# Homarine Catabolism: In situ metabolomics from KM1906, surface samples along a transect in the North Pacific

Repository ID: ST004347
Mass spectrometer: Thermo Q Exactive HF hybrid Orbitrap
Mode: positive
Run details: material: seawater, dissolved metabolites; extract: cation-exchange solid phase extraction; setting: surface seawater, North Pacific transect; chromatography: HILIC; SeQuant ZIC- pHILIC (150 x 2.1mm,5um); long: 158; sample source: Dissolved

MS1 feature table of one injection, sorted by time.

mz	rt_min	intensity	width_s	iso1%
155.118	6.64	2.2e4	77	-
316.285	6.64	2.0e4	8	-
162.985	6.64	1.7e4	21	-
316.189	6.64	1.7e4	24	-
99.056	6.65	1.0e5	39	-
150.027	6.65	2.7e4	71	-
206.056	6.65	2.2e4	61	-
356.280	6.67	2.0e4	24	-
133.097	6.67	1.7e4	26	-
217.061	6.68	1.2e5	55	-
146.081	6.68	2.2e4	44	-
142.086	6.68	2.1e4	32	-
218.056	6.68	1.7e4	12	-
181.061	6.70	4.6e4	43	-
250.086	6.70	2.1e4	29	-
192.102	6.70	2.0e4	42	-
280.942	6.70	1.9e4	24	-
106.053	6.72	2.9e4	81	-
229.061	6.72	1.8e4	51	-
98.061	6.75	2.0e4	17	-
180.102	6.75	1.7e4	12	-
188.966	6.78	6.6e4	25	-
80.050	6.79	8.7e4	40	-
212.074	6.79	8.7e4	28	-
190.964	6.79	6.3e4	24	-
123.056	6.79	6.1e4	52	-
107.061	6.79	5.0e4	14	-
111.067	6.79	4.4e4	6	-
110.072	6.79	3.8e4	29	-
97.051	6.79	3.2e4	15	-
125.082	6.79	2.4e4	24	-
492.049	6.79	2.3e4	19	-
227.281	6.79	2.0e4	42	-
230.065	6.79	2.0e4	7	-
288.113	6.79	1.8e4	8	-
96.056	6.81	5.8e4	8	-
120.056	6.81	5.5e4	11	-
85.052	6.81	4.2e4	8	-
106.066	6.81	2.8e4	19	-
70.041	6.81	2.7e4	5	-
120.081	6.81	2.4e4	11	-
196.108	6.81	2.3e4	26	-
523.921	6.81	1.9e4	8	-
144.081	6.81	1.8e4	15	-
153.091	6.81	1.8e4	20	-
73.066	6.81	1.7e4	18	-
179.045	6.82	7.0e4	33	-
141.057	6.82	3.2e4	11	-
84.056	6.82	3.0e4	17	-
109.076	6.82	2.9e4	24	-
155.082	6.82	2.4e4	48	-
84.081	6.82	2.1e4	72	-
218.064	6.82	2.0e4	56	-
144.102	6.84	1.1e5	24	-
153.066	6.84	9.6e4	26	-
168.158	6.84	2.0e4	9	-
269.057	6.86	7.2e4	24	-
162.113	6.86	3.7e4	28	-
446.991	6.86	2.2e4	15	-
330.959	6.86	2.1e4	22	-
188.128	6.87	2.4e4	25	-
245.981	6.89	1.4e5	27	-
143.154	6.89	6.9e4	280	-
114.055	6.89	5.9e4	31	-
457.069	6.89	4.6e4	25	-
180.066	6.89	3.0e4	34	-
142.061	6.89	2.7e4	19	-
165.066	6.89	2.6e4	29	-
100.040	6.89	1.8e4	36	-
230.056	6.89	1.8e4	40	-
108.045	6.89	1.8e4	11	-
264.160	6.89	1.7e4	14	-
340.349	6.89	1.6e4	17	-
140.047	6.90	6.5e4	19	-
242.045	6.90	4.8e4	41	-
468.973	6.90	3.7e4	21	-
131.163	6.90	2.6e4	72	-
84.045	6.90	2.5e4	26	-
143.118	6.90	2.2e4	6	-
108.081	6.90	2.1e4	68	-
312.229	6.90	2.0e4	27	-
230.085	6.90	1.7e4	8	-
196.081	6.90	1.7e4	11	-
225.207	6.93	1.2e5	105	-
144.066	6.93	3.1e4	23	-
178.123	6.93	2.3e4	20	-
143.057	6.93	2.1e4	15	-
230.065	6.93	1.7e4	14	-
227.278	6.93	1.7e4	8	-
112.051	6.95	1.3e5	28	-
152.071	6.95	1.0e5	52	15
285.974	6.95	4.2e4	27	-
260.151	6.95	3.6e4	31	-
98.091	6.95	2.6e4	20	-
143.064	6.95	2.0e4	22	-
208.170	6.95	1.8e4	13	-
114.105	6.95	1.7e4	17	-
229.073	6.96	3.9e4	42	-
261.955	6.96	2.3e4	19	-
202.108	6.96	2.1e4	10	-
